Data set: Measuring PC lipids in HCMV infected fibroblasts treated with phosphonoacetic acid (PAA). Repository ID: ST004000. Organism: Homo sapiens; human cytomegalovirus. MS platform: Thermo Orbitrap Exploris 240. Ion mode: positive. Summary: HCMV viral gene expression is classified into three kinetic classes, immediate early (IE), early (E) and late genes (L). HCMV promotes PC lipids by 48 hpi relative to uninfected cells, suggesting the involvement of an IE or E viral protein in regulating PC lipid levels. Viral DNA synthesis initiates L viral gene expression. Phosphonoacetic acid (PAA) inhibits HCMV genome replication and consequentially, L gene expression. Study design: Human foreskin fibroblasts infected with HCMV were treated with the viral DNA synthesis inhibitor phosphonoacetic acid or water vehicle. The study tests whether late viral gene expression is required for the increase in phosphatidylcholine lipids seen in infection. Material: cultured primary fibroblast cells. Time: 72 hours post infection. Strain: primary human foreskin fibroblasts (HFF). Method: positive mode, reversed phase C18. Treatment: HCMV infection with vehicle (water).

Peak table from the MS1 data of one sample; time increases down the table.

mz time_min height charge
300.072 17.98 8.2e4 -
468.389 17.98 7.0e4 -
804.605 17.99 1.0e5 -
547.455 17.99 7.3e4 -
241.222 17.99 6.5e4 -
431.238 18.01 7.1e4 -
695.721 18.02 7.0e4 -
691.405 18.04 8.2e4 -
207.186 18.04 7.3e4 -
907.260 18.06 1.1e5 -
234.185 18.06 7.6e4 -
210.185 18.06 7.1e4 -
584.473 18.06 7.0e4 -
213.204 18.10 7.7e4 -
591.436 18.14 1.2e5 -
719.436 18.14 1.1e5 -
612.182 18.14 7.5e4 -
561.434 18.15 7.6e4 -
862.648 18.17 7.9e4 -
236.173 18.17 7.8e4 -
556.255 18.17 6.7e4 -
687.201 18.18 8.1e4 -
422.326 18.20 1.0e5 -
536.165 18.20 8.6e4 -
304.229 18.20 7.5e4 -
463.426 18.20 6.5e4 -
699.255 18.22 9.7e4 1
591.481 18.23 6.6e4 -
394.346 18.25 7.5e4 -
262.050 18.25 6.6e4 -
705.421 18.27 1.1e5 -
467.493 18.27 1.1e5 -
724.534 18.27 7.9e4 -
767.584 18.28 1.6e5 -
239.225 18.30 1.8e5 -
452.394 18.30 7.1e4 -
584.473 18.30 6.6e4 -
680.703 18.35 9.2e4 -
476.373 18.36 9.0e4 -
468.389 18.38 9.0e4 -
